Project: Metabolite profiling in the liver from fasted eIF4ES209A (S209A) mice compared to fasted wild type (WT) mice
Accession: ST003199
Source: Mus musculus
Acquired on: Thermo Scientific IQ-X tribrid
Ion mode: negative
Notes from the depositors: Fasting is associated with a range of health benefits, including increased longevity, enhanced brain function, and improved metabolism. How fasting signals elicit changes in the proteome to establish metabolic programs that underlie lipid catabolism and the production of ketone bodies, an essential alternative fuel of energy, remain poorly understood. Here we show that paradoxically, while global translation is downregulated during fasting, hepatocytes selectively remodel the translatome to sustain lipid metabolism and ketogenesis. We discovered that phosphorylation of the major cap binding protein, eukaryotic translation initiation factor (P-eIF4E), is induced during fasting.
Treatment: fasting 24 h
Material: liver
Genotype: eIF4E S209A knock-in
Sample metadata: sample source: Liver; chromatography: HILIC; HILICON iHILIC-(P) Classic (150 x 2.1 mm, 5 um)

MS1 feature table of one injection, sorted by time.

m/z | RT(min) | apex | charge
301.849 | 13.67 | 1.1e5 | -
196.926 | 13.67 | 8.2e4 | -
114.980 | 13.67 | 8.2e4 | -
318.864 | 13.67 | 8.1e4 | -
200.942 | 13.67 | 6.7e4 | -
158.970 | 13.67 | 5.9e4 | -
357.815 | 13.67 | 5.6e4 | -
219.903 | 13.67 | 5.4e4 | 1
538.702 | 13.67 | 4.8e4 | -
97.965 | 13.67 | 4.2e4 | -
456.777 | 13.67 | 4.1e4 | 1
141.955 | 13.67 | 4.0e4 | -
740.588 | 13.67 | 3.7e4 | -
285.854 | 13.67 | 3.7e4 | -
658.642 | 13.67 | 3.5e4 | -
420.800 | 13.67 | 3.4e4 | -
139.976 | 13.67 | 3.4e4 | -
846.552 | 13.67 | 3.2e4 | -
582.692 | 13.67 | 3.2e4 | -
240.857 | 13.67 | 3.1e4 | -
442.782 | 13.67 | 3.1e4 | -
702.632 | 13.67 | 3.0e4 | -
862.526 | 13.67 | 2.9e4 | -
172.926 | 13.67 | 2.7e4 | -
220.877 | 13.67 | 2.6e4 | -
742.586 | 13.67 | 2.4e4 | -
220.874 | 13.67 | 2.3e4 | -
282.888 | 13.67 | 2.2e4 | -
203.908 | 13.67 | 2.1e4 | -
496.769 | 13.67 | 2.1e4 | -
216.916 | 13.67 | 2.0e4 | -
341.821 | 13.67 | 2.0e4 | -
407.792 | 13.67 | 1.9e4 | -
561.699 | 13.67 | 1.9e4 | -
545.726 | 13.67 | 1.9e4 | -
97.984 | 13.67 | 1.9e4 | -
824.571 | 13.67 | 1.8e4 | -
566.718 | 13.67 | 1.8e4 | -
280.850 | 13.67 | 1.8e4 | -
864.525 | 13.67 | 1.8e4 | -
578.715 | 13.67 | 1.6e4 | -
235.877 | 13.67 | 1.6e4 | -
244.932 | 13.67 | 1.5e4 | -
236.875 | 13.67 | 1.5e4 | -
418.762 | 13.67 | 1.5e4 | -
359.814 | 13.67 | 1.4e4 | -
473.750 | 13.67 | 1.4e4 | 1
520.730 | 13.70 | 1.5e5 | 1
180.952 | 13.70 | 1.3e5 | -
586.702 | 13.70 | 1.1e5 | 1
285.875 | 13.70 | 1.1e5 | -
194.908 | 13.70 | 7.8e4 | -
236.918 | 13.70 | 7.4e4 | -
341.841 | 13.70 | 7.2e4 | -
358.857 | 13.70 | 5.2e4 | -
724.614 | 13.70 | 5.1e4 | 1
642.668 | 13.70 | 5.0e4 | -
423.787 | 13.70 | 4.6e4 | -
440.803 | 13.70 | 4.5e4 | -
564.720 | 13.70 | 4.3e4 | -
374.831 | 13.70 | 3.7e4 | -
269.880 | 13.70 | 3.3e4 | -
179.911 | 13.70 | 3.2e4 | -
424.829 | 13.70 | 3.0e4 | -
463.780 | 13.70 | 2.9e4 | -
160.953 | 13.70 | 2.7e4 | -
180.932 | 13.70 | 2.7e4 | -
303.847 | 13.70 | 2.5e4 | -
325.847 | 13.70 | 2.4e4 | -
472.751 | 13.70 | 2.4e4 | -
644.667 | 13.70 | 2.3e4 | -
848.551 | 13.70 | 2.1e4 | -
686.658 | 13.70 | 2.1e4 | -
480.795 | 13.70 | 2.1e4 | -
287.873 | 13.70 | 1.7e4 | -
320.862 | 13.70 | 1.7e4 | -
562.741 | 13.70 | 1.6e4 | -
391.818 | 13.70 | 1.6e4 | -
764.606 | 13.70 | 1.6e4 | -
447.785 | 13.70 | 1.5e4 | -
100.965 | 13.70 | 1.5e4 | -
628.693 | 13.70 | 1.5e4 | -
716.627 | 13.70 | 1.4e4 | -
224.883 | 13.70 | 1.4e4 | -
198.963 | 13.70 | 1.4e4 | -
154.921 | 13.70 | 1.4e4 | -
402.788 | 13.70 | 1.4e4 | -
404.826 | 13.70 | 1.4e4 | -
529.752 | 13.70 | 1.4e4 | -
448.790 | 13.72 | 2.0e5 | 1
366.844 | 13.72 | 1.9e5 | 1
504.756 | 13.72 | 1.3e5 | -
302.890 | 13.72 | 8.6e4 | -
432.816 | 13.72 | 8.1e4 | -
304.870 | 13.72 | 8.1e4 | -
220.944 | 13.72 | 7.8e4 | -
488.782 | 13.72 | 7.4e4 | -
570.728 | 13.72 | 7.4e4 | -
203.929 | 13.72 | 6.4e4 | -
708.640 | 13.72 | 5.5e4 | 1
140.978 | 13.72 | 4.9e4 | -
184.968 | 13.72 | 4.7e4 | -
269.901 | 13.72 | 4.6e4 | -
506.754 | 13.72 | 4.3e4 | -
626.694 | 13.72 | 4.2e4 | -
407.813 | 13.72 | 4.2e4 | -
99.006 | 13.72 | 3.8e4 | -
342.883 | 13.72 | 3.6e4 | -
692.666 | 13.72 | 3.2e4 | -
187.934 | 13.72 | 3.0e4 | -
830.578 | 13.72 | 2.7e4 | -
288.896 | 13.72 | 2.4e4 | -
309.873 | 13.72 | 2.1e4 | -
391.840 | 13.72 | 2.0e4 | -
447.806 | 13.72 | 1.9e4 | -
814.604 | 13.72 | 1.8e4 | -
300.872 | 13.72 | 1.8e4 | -
832.577 | 13.72 | 1.8e4 | -
343.840 | 13.72 | 1.6e4 | -
306.868 | 13.72 | 1.5e4 | -
395.808 | 13.72 | 1.4e4 | -
304.888 | 13.72 | 1.4e4 | -
408.855 | 13.72 | 1.4e4 | -
162.960 | 13.75 | 2.4e5 | -
188.939 | 13.75 | 1.9e5 | -
310.878 | 13.75 | 1.7e5 | -
140.940 | 13.75 | 1.2e5 | -
228.932 | 13.75 | 1.0e5 | -
116.962 | 13.75 | 8.7e4 | -
163.937 | 13.75 | 6.1e4 | -
350.870 | 13.75 | 5.6e4 | -
325.868 | 13.75 | 4.7e4 | -
286.916 | 13.75 | 3.7e4 | -
554.754 | 13.75 | 3.6e4 | -
610.721 | 13.75 | 2.8e4 | -
548.746 | 13.75 | 2.7e4 | -
472.808 | 13.75 | 2.6e4 | -
164.978 | 13.75 | 2.5e4 | -
187.955 | 13.75 | 2.4e4 | -
204.970 | 13.75 | 2.3e4 | -
572.727 | 13.75 | 2.3e4 | -
284.898 | 13.75 | 2.2e4 | -
147.963 | 13.75 | 2.1e4 | -
204.918 | 13.75 | 2.1e4 | -
309.894 | 13.75 | 1.8e4 | -
182.936 | 13.75 | 1.7e4 | -
464.821 | 13.75 | 1.7e4 | -
416.842 | 13.75 | 1.7e4 | -
490.781 | 13.75 | 1.6e4 | -
204.924 | 13.75 | 1.6e4 | -
81.991 | 13.75 | 1.5e4 | -
676.692 | 13.75 | 1.5e4 | -
294.904 | 13.75 | 1.4e4 | -
116.963 | 13.77 | 7.0e4 | -
116.964 | 13.77 | 4.0e4 | -
96.988 | 13.77 | 2.9e4 | -
138.946 | 13.77 | 2.7e4 | -
160.956 | 13.77 | 2.6e4 | -
100.989 | 13.77 | 2.6e4 | -
139.945 | 13.77 | 1.9e4 | -
138.948 | 13.77 | 1.8e4 | -
182.939 | 13.77 | 1.5e4 | -
100.988 | 13.83 | 2.8e4 | -
118.964 | 13.85 | 2.5e4 | -
72.971 | 13.85 | 2.0e4 | -
123.902 | 13.88 | 7.2e4 | -
125.900 | 13.88 | 2.9e4 | -
91.030 | 13.91 | 2.8e4 | -
118.918 | 13.91 | 1.4e4 | -
85.029 | 13.96 | 4.7e4 | -
94.980 | 14.01 | 1.8e5 | -
91.030 | 14.04 | 3.2e4 | -
154.062 | 14.04 | 1.4e4 | -
121.041 | 14.06 | 2.0e5 | -
113.024 | 14.06 | 9.0e4 | -
124.007 | 14.06 | 1.6e4 | -
120.066 | 14.06 | 1.4e4 | -
103.040 | 14.09 | 8.7e4 | -
195.051 | 14.09 | 3.7e4 | -
125.024 | 14.09 | 3.5e4 | -
118.051 | 14.09 | 2.4e4 | -
76.970 | 14.09 | 2.1e4 | -
170.997 | 14.09 | 1.8e4 | -
97.029 | 14.12 | 2.5e4 | -
114.902 | 14.12 | 1.8e4 | -
240.160 | 14.12 | 1.6e4 | -
306.076 | 14.14 | 3.7e4 | 1
143.035 | 14.17 | 5.0e4 | -
112.052 | 14.17 | 3.9e4 | -
238.891 | 14.17 | 2.3e4 | -
115.004 | 14.20 | 1.6e4 | -
100.040 | 14.22 | 3.7e4 | -
88.040 | 14.25 | 1.2e5 | -
131.035 | 14.25 | 3.7e4 | -
74.025 | 14.27 | 8.4e4 | -
78.959 | 14.27 | 4.8e4 | -
145.062 | 14.27 | 2.5e4 | -
105.936 | 14.30 | 4.1e4 | -
71.014 | 14.30 | 1.9e4 | -
114.056 | 14.33 | 2.3e4 | -
